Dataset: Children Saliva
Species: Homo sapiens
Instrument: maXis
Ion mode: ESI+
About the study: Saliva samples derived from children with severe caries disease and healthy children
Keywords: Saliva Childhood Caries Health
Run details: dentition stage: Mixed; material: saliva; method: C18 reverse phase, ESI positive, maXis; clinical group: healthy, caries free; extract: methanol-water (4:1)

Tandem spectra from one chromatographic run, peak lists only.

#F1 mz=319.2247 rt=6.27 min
-----
(319.2220 100%)
(83.0880 21%)
(265.2532 11%)
(288.0500 10%)
(196.1298 10%)
(214.8818 10%)
(139.1079 10%)
(259.1730 10%)
(317.2401 10%)
(207.0867 9%)
(139.9874 9%)
(244.0901 8%)
(296.1501 7%)
(257.1177 3%)
-----

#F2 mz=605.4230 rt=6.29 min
-----
(605.4254 100%)
(283.1036 35%)
(187.0229 29%)
(361.2257 28%)
(336.1892 27%)
(487.2488 27%)
(273.2693 27%)
(226.1046 26%)
(319.2223 26%)
(589.9865 26%)
(320.2389 25%)
(228.1156 25%)
(424.9092 25%)
(233.0741 20%)
(353.1750 20%)
(495.3326 20%)
(184.1044 20%)
(280.0280 19%)
(395.2753 18%)
(401.2661 18%)
(303.1498 17%)
(324.2235 17%)
-----

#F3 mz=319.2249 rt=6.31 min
-----
(247.2429 100%)
(280.1859 94%)
(265.2485 91%)
(263.2414 71%)
(139.1120 68%)
(277.0348 55%)
(191.1408 49%)
(302.1846 45%)
(317.1907 45%)
(237.0960 44%)
(283.2602 44%)
(276.8906 40%)
(209.0994 38%)
(261.1662 31%)
(247.3080 28%)
-----

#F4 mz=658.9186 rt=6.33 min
-----
(658.9137 100%)
(207.0979 64%)
(598.3443 57%)
(177.1101 48%)
(291.2289 45%)
(656.9617 44%)
(656.4381 41%)
(149.0955 39%)
(656.2216 38%)
(465.2032 37%)
(650.9052 37%)
(333.7164 35%)
(395.2869 33%)
(495.2590 32%)
(208.1044 30%)
(133.0836 29%)
(273.0205 29%)
(397.2487 29%)
(423.3358 27%)
(568.3002 26%)
(268.0008 25%)
(219.1697 25%)
-----

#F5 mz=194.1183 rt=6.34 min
-----
(194.1153 100%)
(170.9743 21%)
(135.0489 13%)
(112.3568 3%)
-----

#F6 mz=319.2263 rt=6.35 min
-----
(283.2589 100%)
(173.0954 69%)
(153.1245 63%)
(300.9819 54%)
(297.0354 52%)
(301.2693 50%)
(317.2116 49%)
(205.1260 47%)
(254.8619 45%)
(237.1797 44%)
(247.2429 40%)
(276.8637 32%)
-----

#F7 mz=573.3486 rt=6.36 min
-----
(573.3414 100%)
(571.3792 57%)
(89.0619 37%)
(199.1328 36%)
(510.2736 33%)
(85.1026 32%)
(562.8614 32%)
(165.0916 29%)
(230.0416 29%)
(235.1049 27%)
(386.2512 27%)
(563.8578 26%)
(291.2325 24%)
(509.2884 23%)
(552.3048 23%)
(514.2353 23%)
(481.1165 23%)
(305.2441 22%)
(177.1128 22%)
(333.9140 22%)
(248.1296 21%)
(441.2175 21%)
-----

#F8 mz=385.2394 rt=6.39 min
-----
(385.2337 100%)
(324.3031 19%)
(349.3103 19%)
(383.3061 19%)
(190.9658 18%)
(348.6743 18%)
(314.2504 17%)
(191.0999 16%)
(347.6974 15%)
(290.9244 14%)
(349.0814 13%)
(193.1561 13%)
(349.1342 13%)
(378.8608 13%)
(319.2255 12%)
(306.2055 11%)
(305.7719 11%)
(145.0323 9%)
(327.2725 9%)
(348.8393 5%)
(350.3222 4%)
-----

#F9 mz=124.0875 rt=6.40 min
-----
(124.0861 100%)
(107.0607 11%)
-----

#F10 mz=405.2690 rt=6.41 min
-----
(387.2604 100%)
(147.0485 38%)
(345.2307 34%)
(101.0680 26%)
(129.0374 25%)
(403.1049 23%)
(162.0912 22%)
(165.0592 22%)
(363.2006 21%)
(123.1138 20%)
(331.0271 18%)
(127.0189 18%)
(248.0690 18%)
(364.9640 18%)
(153.0007 17%)
(403.1443 17%)
(163.1450 16%)
(282.1492 16%)
(389.2684 16%)
(215.1146 14%)
(302.2574 13%)
(240.8724 10%)
-----

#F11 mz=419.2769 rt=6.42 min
-----
(419.2798 100%)
(293.1333 8%)
(174.0723 7%)
(174.9707 6%)
(385.2365 5%)
(381.3139 5%)
(162.0232 4%)
(315.2938 4%)
(302.9449 4%)
(209.9805 3%)
(357.2162 3%)
(382.7496 3%)
(417.2513 3%)
(379.1749 3%)
(203.0403 3%)
(339.2243 2%)
(200.8768 2%)
(394.1657 2%)
(340.2325 2%)
(397.1535 1%)
(218.7585 1%)
-----

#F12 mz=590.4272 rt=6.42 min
-----
(590.4313 100%)
(177.1127 49%)
(573.4009 24%)
(327.1955 18%)
(291.2333 16%)
(420.1783 16%)
(573.3703 16%)
(587.3601 15%)
(584.8596 12%)
(558.3838 12%)
(216.9613 11%)
(165.0874 10%)
(147.0843 10%)
(491.9495 10%)
(211.1275 10%)
(254.9618 10%)
(563.2077 10%)
(328.2316 10%)
(121.0643 10%)
(419.1719 10%)
(588.3631 9%)
(213.1133 9%)
-----

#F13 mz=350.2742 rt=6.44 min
-----
(305.2166 100%)
(306.2158 30%)
(165.0312 24%)
(119.0188 23%)
(313.0793 15%)
(163.0746 14%)
(93.0040 14%)
(241.2144 13%)
(315.2643 13%)
(120.0216 11%)
(251.1324 11%)
(149.0534 11%)
(242.2241 10%)
(246.9552 10%)
(113.1303 10%)
(333.2099 9%)
(300.1315 7%)
(151.0981 6%)
(305.9845 5%)
-----

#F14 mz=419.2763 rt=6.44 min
-----
(419.2749 100%)
(341.2687 15%)
(379.1848 6%)
(417.3010 6%)
(206.9929 5%)
(292.0607 5%)
(334.1820 5%)
(216.9309 5%)
(319.0052 5%)
(252.9988 4%)
(306.2151 4%)
(383.1961 3%)
(319.2750 3%)
(340.8132 3%)
(225.0061 3%)
(359.2201 3%)
(395.1688 3%)
(410.8766 3%)
(379.1342 3%)
(179.9755 2%)
(357.2270 2%)
(385.2663 2%)
-----

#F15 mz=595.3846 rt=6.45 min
-----
(595.3810 100%)
(327.1974 31%)
(477.2201 19%)
(592.8734 17%)
(579.3311 17%)
(578.1434 16%)
(241.0564 15%)
(243.0468 15%)
(285.1009 15%)
(328.1965 15%)
(373.1964 14%)
(279.2319 14%)
(177.1241 13%)
(380.0575 13%)
(174.9758 13%)
(375.2377 13%)
(184.1076 12%)
(320.2318 12%)
(542.1379 12%)
(538.1228 11%)
(504.4417 10%)
(327.1692 10%)
-----

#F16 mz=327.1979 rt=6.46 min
-----
(327.1983 100%)
(185.0326 8%)
(263.1911 7%)
(147.0806 6%)
(268.2502 5%)
(307.3110 5%)
(195.1338 4%)
(196.1396 4%)
(325.2045 4%)
(231.0851 3%)
(157.0935 3%)
(321.2058 3%)
-----

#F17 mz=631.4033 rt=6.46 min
-----
(327.1969 100%)
(328.1892 18%)
(330.2292 17%)
(330.1950 16%)
(345.2475 15%)
(333.2339 15%)
(629.8222 15%)
(575.0403 14%)
(217.1542 13%)
(366.2160 12%)
(527.1744 12%)
(615.0030 12%)
(169.9603 11%)
(325.2014 11%)
(384.9899 11%)
(338.2079 11%)
(237.9571 10%)
(498.1111 10%)
(395.3477 10%)
(588.4424 10%)
(587.1108 10%)
(479.1976 9%)
-----

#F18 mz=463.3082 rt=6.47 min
-----
(422.1453 100%)
(440.1681 85%)
(412.0940 70%)
(265.1532 66%)
(217.0512 56%)
(142.0581 54%)
(215.9870 52%)
(260.0999 51%)
(323.7835 49%)
(442.2087 47%)
(386.1696 47%)
(435.1485 47%)
(120.9991 45%)
(289.9763 43%)
(399.1286 42%)
(372.1927 41%)
(343.2304 41%)
(111.0806 40%)
(157.0845 38%)
(291.1923 38%)
(445.1785 38%)
(305.0072 36%)
-----

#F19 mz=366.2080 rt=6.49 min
-----
(366.2105 100%)
(313.1790 46%)
(327.2006 19%)
(314.1873 15%)
(345.2016 15%)
(343.2036 14%)
(312.1705 12%)
(241.2222 8%)
(163.0770 8%)
(307.0570 8%)
(263.1744 7%)
(325.2358 7%)
(348.2386 5%)
(364.3160 5%)
(331.9981 3%)
(313.3785 3%)
(293.1415 2%)
(126.9963 2%)
-----

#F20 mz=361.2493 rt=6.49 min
-----
(344.2193 100%)
(169.1919 33%)
(105.0098 23%)
(299.2656 23%)
(343.2539 20%)
(97.0994 20%)
(273.1442 19%)
(120.9936 19%)
(291.2109 19%)
(111.1203 18%)
(331.9047 17%)
(176.0409 16%)
(123.0098 16%)
(258.8937 15%)
(347.2651 15%)
(191.1772 13%)
(339.2213 13%)
(272.2307 13%)
(273.1825 12%)
(195.1248 12%)
(282.2596 12%)
(146.0205 11%)
-----

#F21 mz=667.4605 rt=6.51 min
-----
(369.2114 100%)
(501.0789 70%)
(371.1635 65%)
(366.2136 58%)
(417.1617 56%)
(131.1040 39%)
(195.9636 38%)
(313.1794 38%)
(448.3117 35%)
(243.1524 34%)
(380.1968 30%)
(370.2336 29%)
(348.2176 29%)
(475.9915 29%)
(479.3424 29%)
(326.2395 28%)
(504.3075 27%)
(295.2039 26%)
(357.1291 26%)
(534.4230 25%)
(605.0143 24%)
(270.9834 24%)
-----

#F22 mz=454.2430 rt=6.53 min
-----
(454.2426 100%)
(286.0537 37%)
(268.0455 26%)
(369.1573 16%)
(351.1450 9%)
(287.0543 9%)
(392.1800 9%)
(333.1294 8%)
(251.0222 8%)
(212.1103 7%)
(288.0508 7%)
(430.2062 7%)
(313.1780 6%)
(175.0033 6%)
(240.0562 5%)
(323.2228 5%)
(187.0193 5%)
(184.0605 5%)
(266.0563 4%)
(212.0278 4%)
(374.1699 4%)
(211.9449 4%)
-----

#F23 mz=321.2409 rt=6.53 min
-----
(321.2390 100%)
(300.2340 13%)
(112.0867 12%)
(236.0420 11%)
(303.2360 7%)
(261.0616 7%)
(298.8931 7%)
(183.1780 6%)
(285.1997 5%)
(289.0492 2%)
-----

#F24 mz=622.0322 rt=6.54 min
-----
(622.0320 100%)
(321.2373 19%)
(478.0004 8%)
(327.2111 7%)
(393.9575 6%)
(351.9591 6%)
(619.4014 6%)
(173.0060 5%)
(329.1821 5%)
(290.9360 5%)
(619.4436 5%)
(478.9867 5%)
(323.2501 5%)
(443.2490 5%)
(620.4772 5%)
(207.0987 5%)
(379.1811 5%)
(336.2224 4%)
(467.3181 4%)
(177.1271 4%)
(415.2720 4%)
(185.0756 4%)
-----

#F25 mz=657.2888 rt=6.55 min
-----
(454.2419 100%)
(286.0533 37%)
(455.2461 24%)
(268.0450 15%)
(456.2425 8%)
(655.3171 5%)
-----

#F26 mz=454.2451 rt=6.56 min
-----
(286.0592 100%)
(312.1785 69%)
(415.1948 63%)
(326.1531 60%)
(133.0860 58%)
(422.3254 56%)
(351.1569 55%)
(313.2769 53%)
(387.1546 53%)
(394.3771 52%)
(212.0262 48%)
(173.0096 42%)
(373.1804 42%)
(452.2733 41%)
(213.9656 39%)
(334.1494 39%)
(394.1941 39%)
(287.0488 37%)
(411.1901 37%)
(239.0320 36%)
(392.1787 36%)
(269.0562 36%)
-----

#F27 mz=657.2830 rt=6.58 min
-----
(454.2456 100%)
(286.0518 46%)
(655.2685 37%)
(469.0747 34%)
(455.2443 25%)
(241.0572 19%)
(343.2375 18%)
(358.2017 17%)
(277.0450 14%)
(296.1136 14%)
(285.8479 13%)
(159.1046 13%)
(321.2373 13%)
(454.3065 13%)
(488.0718 13%)
(324.1945 13%)
(487.0783 12%)
(486.2317 12%)
(456.2315 12%)
(257.0424 11%)
(360.0713 11%)
(378.2391 11%)
-----

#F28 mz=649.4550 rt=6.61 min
-----
(649.4528 100%)
(321.2356 12%)
(350.2509 8%)
(207.0992 7%)
(287.8755 7%)
(87.0452 6%)
(302.8112 6%)
(357.2341 6%)
(542.3869 6%)
(351.1380 6%)
(425.2640 6%)
(132.0564 5%)
(283.1480 5%)
(401.1808 5%)
(341.1995 5%)
(403.2335 5%)
(305.2479 5%)
(376.8501 5%)
(344.0645 5%)
(389.2631 5%)
(568.3809 5%)
(244.1236 5%)
-----

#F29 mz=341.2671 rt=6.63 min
-----
(341.2653 100%)
(189.1663 1%)
(339.1596 1%)
(300.0205 1%)
(301.0412 1%)
(299.2583 1%)
(313.1844 1%)
(325.2657 1%)
(116.0380 1%)
(325.3034 1%)
(338.9083 1%)
-----

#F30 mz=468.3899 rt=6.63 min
-----
(451.3612 100%)
(468.3910 78%)
(452.3646 48%)
(283.1782 24%)
(133.0879 17%)
(453.3738 10%)
(407.3492 9%)
(177.1106 9%)
(169.1967 9%)
(90.0809 7%)
(427.1995 7%)
(277.1785 6%)
(301.2820 6%)
(431.1591 6%)
(465.2723 6%)
(408.3510 5%)
(371.6635 5%)
(213.1319 5%)
(399.2449 5%)
(178.0831 5%)
(180.0181 5%)
(396.2538 5%)
-----

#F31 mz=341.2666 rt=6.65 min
-----
(341.2656 100%)
(327.0414 3%)
(267.0040 3%)
(263.2041 2%)
(301.0397 2%)
(240.0649 2%)
(284.1870 2%)
(269.2808 2%)
(219.1684 2%)
(270.1363 2%)
(236.8694 2%)
(339.2431 2%)
(265.2163 2%)
(338.2099 1%)
-----

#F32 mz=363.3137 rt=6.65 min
-----
(161.0252 100%)
(89.0591 98%)
(257.2483 79%)
(195.1211 66%)
(221.1332 65%)
(320.2338 60%)
(169.2026 59%)
(107.0728 58%)
(347.2046 52%)
(123.0611 47%)
(259.1504 47%)
(328.9678 46%)
(124.0377 46%)
(147.0107 42%)
(316.8644 38%)
(343.2274 32%)
(347.2899 32%)
(319.2255 30%)
(322.2459 30%)
(304.2057 18%)
(285.8232 12%)
-----

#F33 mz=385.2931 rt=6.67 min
-----
(385.2928 100%)
(343.1824 21%)
(285.0112 12%)
(344.1965 11%)
(206.0768 10%)
(128.9800 9%)
(174.9946 8%)
(342.9953 8%)
(367.3646 7%)
(323.2180 7%)
(383.4419 6%)
(361.2091 6%)
(383.2693 5%)
(212.8539 4%)
(327.2755 4%)
-----

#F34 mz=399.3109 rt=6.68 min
-----
(399.3083 100%)
(281.2113 11%)
(376.1505 11%)
(188.9255 11%)
(157.0727 10%)
(343.1961 9%)
(159.0097 8%)
(185.9593 8%)
(151.0015 8%)
(167.9530 7%)
(390.1815 7%)
(207.9641 7%)
(302.2141 7%)
(379.1630 7%)
(397.2335 7%)
(336.2977 7%)
(271.1338 6%)
(125.0176 6%)
(283.1429 6%)
(143.9499 6%)
(372.1580 5%)
(382.2311 5%)
-----

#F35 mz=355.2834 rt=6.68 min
-----
(355.2847 100%)
(331.2963 28%)
(330.2152 18%)
(144.0130 17%)
(331.3872 15%)
(93.0381 15%)
(353.2813 13%)
(332.3084 12%)
(353.2211 12%)
(295.2585 12%)
(191.1069 12%)
(296.2805 11%)
(313.2966 10%)
(339.2304 10%)
(78.0038 9%)
(333.3058 9%)
(163.0774 9%)
(263.2340 7%)
(279.2364 5%)
(132.1083 2%)
-----

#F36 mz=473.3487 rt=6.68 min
-----
(473.3435 100%)
(153.0556 40%)
(214.1355 33%)
(233.1927 29%)
(440.2972 26%)
(471.0606 24%)
(277.1500 24%)
(216.0365 23%)
(379.1627 22%)
(413.1733 21%)
(137.1327 20%)
(262.9458 20%)
(328.1339 19%)
(458.2434 19%)
(411.1136 18%)
(333.9515 18%)
(415.0421 18%)
(98.0675 18%)
(233.1691 16%)
(141.0887 15%)
(217.0346 15%)
(233.0813 15%)
-----

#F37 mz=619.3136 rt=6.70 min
-----
(619.3084 100%)
(539.4147 19%)
(499.3582 13%)
(540.0063 11%)
(281.1989 11%)
(164.0694 9%)
(393.9684 9%)
(189.9650 9%)
(321.2545 8%)
(371.2229 8%)
(322.2431 7%)
(575.3859 6%)
(89.0597 6%)
(429.2186 6%)
(371.1736 6%)
(321.2359 6%)
(455.9936 6%)
(239.0813 6%)
(571.3549 6%)
(177.1057 6%)
(365.9836 6%)
(573.3687 6%)
-----

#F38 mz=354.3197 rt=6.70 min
-----
(331.3092 100%)
(127.0931 63%)
(332.3140 40%)
(125.1330 36%)
(339.2495 34%)
(77.0051 32%)
(327.2669 31%)
(105.0029 30%)
(331.3542 30%)
(249.1811 30%)
(295.2835 24%)
(146.0272 21%)
(255.1459 20%)
(329.2876 19%)
(349.3092 19%)
(169.0819 17%)
(338.3123 14%)
(350.2152 13%)
-----

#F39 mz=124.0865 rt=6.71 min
-----
(124.0885 100%)
(98.0649 24%)
-----

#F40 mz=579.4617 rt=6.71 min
-----
(321.2394 100%)
(323.2531 18%)
(576.4371 12%)
(319.2581 11%)
(282.2082 9%)
(320.2288 8%)
(394.1723 7%)
(408.1448 7%)
(372.8853 6%)
(475.1200 6%)
(267.1399 6%)
(328.1555 6%)
(385.2904 6%)
(325.2326 5%)
(452.3073 5%)
(217.0922 5%)
(475.7635 5%)
(370.8755 5%)
(536.1060 5%)
(301.2123 4%)
(560.3953 4%)
-----

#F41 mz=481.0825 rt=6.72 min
-----
(421.0442 100%)
(465.3796 53%)
(405.0327 53%)
(344.9778 46%)
(387.0005 39%)
(342.9909 26%)
(137.0468 24%)
(422.0519 23%)
(431.0087 23%)
(154.0753 23%)
(406.0117 23%)
(425.9975 23%)
(362.9839 22%)
(325.9774 21%)
(397.1418 21%)
(422.0212 21%)
(354.1504 20%)
(479.4959 20%)
(135.1160 19%)
(293.9008 19%)
(481.0822 19%)
(171.0400 19%)
-----

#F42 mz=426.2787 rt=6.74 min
-----
(426.2773 100%)
(114.0898 21%)
(258.0907 7%)
(259.0901 6%)
(240.0814 5%)
(367.2320 5%)
(313.1848 4%)
(293.2438 4%)
(145.0018 3%)
(149.0405 3%)
(360.1836 3%)
(215.1676 2%)
(125.0830 2%)
(409.2535 2%)
(367.2034 2%)
(388.1587 2%)
(258.1178 2%)
(384.2195 2%)
(407.3078 2%)
(181.0435 2%)
(186.0735 2%)
(111.0420 2%)
-----

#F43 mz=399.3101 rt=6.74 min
-----
(399.3065 100%)
(230.0540 7%)
(343.1964 6%)
(203.1767 6%)
(397.2460 5%)
(270.1995 5%)
(123.1149 5%)
(166.0668 5%)
(226.9899 5%)
(383.3632 5%)
(196.1366 4%)
(80.9490 4%)
(313.8895 4%)
(368.3938 4%)
(227.1936 4%)
(245.2278 4%)
(281.2227 4%)
(326.2663 4%)
(159.9773 3%)
(151.0750 3%)
(372.2139 3%)
(181.0952 3%)
-----

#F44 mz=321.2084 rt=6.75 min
-----
(135.0100 100%)
(153.0218 62%)
(136.0235 9%)
(154.0242 9%)
(169.1966 8%)
(319.2199 7%)
(164.8954 7%)
(319.0357 6%)
(282.2044 6%)
(241.0262 6%)
(150.0241 5%)
(303.2457 5%)
(194.0498 4%)
-----

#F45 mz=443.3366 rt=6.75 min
-----
(443.3314 100%)
(80.9493 9%)
(427.2898 7%)
(117.0709 4%)
(320.1151 4%)
(311.2027 4%)
(117.9670 4%)
(195.0998 4%)
(321.1706 3%)
(310.2523 3%)
(317.9956 3%)
(311.2965 3%)
(371.2132 3%)
(419.0668 2%)
(313.2656 2%)
(441.2299 2%)
(335.0685 2%)
(387.2569 2%)
(219.1350 2%)
(411.3543 1%)
(323.6696 1%)
(385.3130 1%)
-----

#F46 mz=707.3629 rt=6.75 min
-----
(707.3660 100%)
(343.1876 36%)
(587.4048 28%)
(344.1875 10%)
(627.4545 10%)
(214.9507 9%)
(331.1168 8%)
(391.2333 8%)
(628.4624 8%)
(482.9922 7%)
(117.0025 7%)
(359.3046 6%)
(346.8109 6%)
(143.0115 6%)
(389.2617 6%)
(388.2852 5%)
(133.0852 5%)
(217.1556 5%)
(385.2760 5%)
(705.5236 5%)
(230.1405 5%)
(399.1800 5%)
-----

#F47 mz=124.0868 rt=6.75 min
-----
(124.0854 100%)
(115.9634 9%)
-----

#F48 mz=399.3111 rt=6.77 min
-----
(399.3074 100%)
(361.2353 5%)
(121.1028 5%)
(397.3351 4%)
(195.1331 3%)
(337.2441 3%)
(315.1720 3%)
(269.1451 3%)
(311.2983 3%)
(341.2263 3%)
(381.2696 3%)
(343.1505 3%)
(383.3050 3%)
(295.1782 3%)
(204.0308 3%)
(191.0810 3%)
(195.0659 2%)
(355.0835 2%)
(373.2210 2%)
(397.2905 2%)
(353.2021 2%)
(157.0255 1%)
-----

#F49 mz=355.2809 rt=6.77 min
-----
(355.2832 100%)
(331.3105 16%)
(353.2176 14%)
(353.1888 14%)
(332.3103 11%)
(277.2468 9%)
(135.0832 7%)
(113.0744 7%)
(349.3081 6%)
(263.2327 6%)
(139.0791 6%)
(353.2549 6%)
(353.3745 6%)
(281.0748 5%)
(147.0787 5%)
(337.2697 5%)
(109.0274 4%)
(256.2258 3%)
-----

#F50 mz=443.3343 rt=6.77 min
-----
(443.3318 100%)
(227.1199 7%)
(390.1302 6%)
(357.2765 6%)
(218.9371 6%)
(169.9649 5%)
(137.0977 5%)
(299.2601 5%)
(406.8559 5%)
(224.9315 5%)
(287.1460 5%)
(258.0979 4%)
(234.0489 4%)
(405.1066 4%)
(369.2813 4%)
(343.1910 4%)
(402.2331 4%)
(401.2284 4%)
(441.3666 4%)
(331.0033 3%)
(219.1415 3%)
(405.1667 3%)
-----

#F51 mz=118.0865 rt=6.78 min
-----
(118.0877 100%)
(91.0538 80%)
(94.5110 6%)
-----

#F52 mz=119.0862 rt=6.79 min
-----
(119.0855 100%)
(91.0541 29%)
-----

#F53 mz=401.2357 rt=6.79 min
-----
(401.2343 100%)
(399.3052 17%)
(257.2091 2%)
(311.3021 2%)
(343.1891 2%)
(386.1062 2%)
(137.1207 1%)
(319.3125 1%)
(361.2809 1%)
(366.2512 1%)
(141.0627 1%)
(159.1175 1%)
(233.0561 1%)
(210.8674 1%)
(218.8742 1%)
(259.1721 1%)
(282.1603 1%)
(366.3371 1%)
(379.8695 1%)
(382.3423 1%)
(204.1785 1%)
(329.1806 1%)
-----

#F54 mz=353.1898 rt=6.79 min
-----
(353.1932 100%)
(331.3010 33%)
(119.0842 22%)
(337.1464 21%)
(260.0428 21%)
(152.9726 17%)
(212.1902 17%)
(311.2811 17%)
(85.0460 14%)
(349.3130 14%)
(124.1211 13%)
(164.8688 13%)
(312.1862 13%)
(351.2631 13%)
(77.0087 12%)
(177.1235 12%)
(189.1635 12%)
(297.1673 10%)
(99.0610 9%)
(332.2152 9%)
(332.3138 9%)
(333.3082 9%)
-----

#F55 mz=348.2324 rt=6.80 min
-----
(119.0864 100%)
(120.0878 35%)
(136.0135 21%)
(293.2858 20%)
(119.1136 18%)
(329.7924 9%)
(324.2283 8%)
-----

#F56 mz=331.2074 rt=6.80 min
-----
(119.0862 100%)
(315.1806 13%)
(145.0320 12%)
(151.1349 7%)
(307.2172 7%)
(329.2720 6%)
(99.0302 6%)
(238.1258 6%)
(123.0089 6%)
(163.0728 5%)
(91.0544 5%)
(247.8226 5%)
(223.1204 4%)
(99.1175 4%)
(307.1633 4%)
-----

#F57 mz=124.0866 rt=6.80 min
-----
(124.0862 100%)
(115.9709 10%)
-----

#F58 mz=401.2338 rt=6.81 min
-----
(401.2316 100%)
(399.3057 21%)
(399.2509 6%)
(169.0527 6%)
(161.0620 5%)
(162.9046 5%)
(128.1180 4%)
(235.0693 4%)
(329.1769 4%)
(337.1857 4%)
(191.1743 4%)
(159.0119 4%)
(359.2368 4%)
(159.1231 4%)
(382.3687 4%)
(335.2611 3%)
(125.1375 3%)
(317.2007 3%)
(84.9575 3%)
(339.3005 3%)
(166.0594 2%)
(383.2502 2%)
-----

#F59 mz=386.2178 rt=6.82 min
-----
(386.2194 100%)
(167.0135 24%)
(313.0916 20%)
(156.9743 14%)
(227.1751 14%)
(190.0108 13%)
(267.2763 10%)
(315.1581 10%)
(375.3136 9%)
(309.2795 9%)
(345.2528 8%)
(367.2416 8%)
(313.1779 6%)
(326.0807 6%)
(258.0387 4%)
(103.0526 3%)
(324.2924 3%)
-----

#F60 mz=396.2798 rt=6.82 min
-----
(119.0191 100%)
(361.2485 90%)
(191.0428 73%)
(204.0071 67%)
(353.2388 67%)
(114.1333 63%)
(105.0199 52%)
(307.1848 51%)
(267.2668 48%)
(276.1129 48%)
(320.2748 47%)
(135.1173 47%)
(315.2400 45%)
(362.2395 43%)
(210.0414 43%)
(133.0824 41%)
(354.1963 41%)
(197.0412 41%)
(175.0140 39%)
(377.1811 39%)
(225.2220 37%)
(201.0227 37%)
-----

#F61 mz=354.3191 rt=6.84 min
-----
(354.3212 100%)
(313.2909 58%)
(331.2954 53%)
(333.3028 50%)
(332.3127 42%)
(335.2907 42%)
(331.3246 41%)
(317.9020 36%)
(153.9923 35%)
(113.0613 34%)
(159.1219 32%)
(352.2915 29%)
(245.2239 28%)
(145.1046 27%)
(250.8642 27%)
(331.2233 26%)
(117.0723 22%)
(307.2429 22%)
(160.0707 20%)
(129.0741 20%)
(352.3226 19%)
(131.0887 19%)
-----

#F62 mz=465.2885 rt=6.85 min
-----
(120.9930 100%)
(379.2117 87%)
(193.0159 58%)
(380.2164 47%)
(283.1726 43%)
(177.1137 27%)
(211.0306 26%)
(400.2261 24%)
(255.0882 23%)
(263.2049 23%)
(439.1492 22%)
(303.9926 21%)
(362.0779 21%)
(305.2579 19%)
(196.1029 19%)
(289.1956 19%)
(223.0620 19%)
(169.1940 19%)
(162.9124 16%)
(359.2242 16%)
(228.0400 16%)
(207.0313 14%)
-----

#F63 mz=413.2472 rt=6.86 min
-----
(386.2341 100%)
(413.2514 76%)
(387.2405 36%)
(202.0512 34%)
(227.0477 32%)
(218.0482 27%)
(128.0537 12%)
(220.0662 12%)
(200.0327 11%)
(245.0572 11%)
(388.2265 11%)
(172.0427 9%)
(184.0420 9%)
(173.0587 9%)
(156.0497 7%)
(122.0601 7%)
(411.2910 7%)
(228.0485 6%)
(246.0496 6%)
(249.0068 6%)
(397.2947 6%)
(204.0700 6%)
-----
